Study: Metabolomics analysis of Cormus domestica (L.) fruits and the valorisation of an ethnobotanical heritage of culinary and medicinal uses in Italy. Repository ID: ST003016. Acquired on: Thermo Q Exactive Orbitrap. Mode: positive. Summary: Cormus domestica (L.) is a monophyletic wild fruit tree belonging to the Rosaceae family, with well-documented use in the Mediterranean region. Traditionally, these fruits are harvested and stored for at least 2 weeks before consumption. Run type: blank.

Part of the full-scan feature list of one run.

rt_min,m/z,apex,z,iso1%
9.99,138.0549,2.7e5,-,-
10.00,591.2714,1.2e6,1,41
10.00,274.1589,3.8e5,-,-
10.00,320.2559,1.4e6,1,20
10.00,317.1850,4.7e5,-,-
10.01,428.3732,6.3e5,-,-
10.01,280.2634,2.9e5,-,-
10.01,295.2034,2.7e5,-,-
10.02,373.1620,1.5e6,1,24
10.02,249.1825,1.4e6,-,-
10.02,351.2504,1.1e6,-,-
10.02,279.1930,1.0e6,-,-
10.02,303.1930,3.1e5,-,-
10.02,195.0656,2.7e5,-,-
10.02,351.1798,4.0e5,-,-
10.02,725.3658,3.0e5,-,-
10.03,319.2243,1.7e6,1,21
10.03,566.1196,2.7e5,-,-
10.03,283.2243,2.4e6,1,18
10.04,149.0231,1.9e6,1,10
10.04,261.2424,3.4e5,-,-
10.05,329.1848,2.8e5,-,-
10.05,228.2321,9.7e5,-,-
10.05,250.2140,6.2e5,-,-
10.05,371.2767,3.3e5,-,-
10.05,214.2164,3.1e5,-,-
10.06,415.3028,3.5e5,-,-
10.07,107.0371,2.7e5,-,-
10.07,459.3291,2.5e5,-,-
10.08,307.2243,2.5e6,1,18
10.08,301.2136,7.1e5,-,-
10.08,149.0064,5.5e5,-,-
10.08,307.1880,3.7e5,-,-
10.08,287.2216,3.3e5,-,-
10.08,138.9893,2.8e5,-,-
10.08,321.2035,2.7e5,-,-
10.08,323.1981,2.6e5,-,-
10.08,305.2450,7.2e5,-,-
10.08,285.2423,6.9e5,-,-
10.09,367.2817,6.4e5,-,-
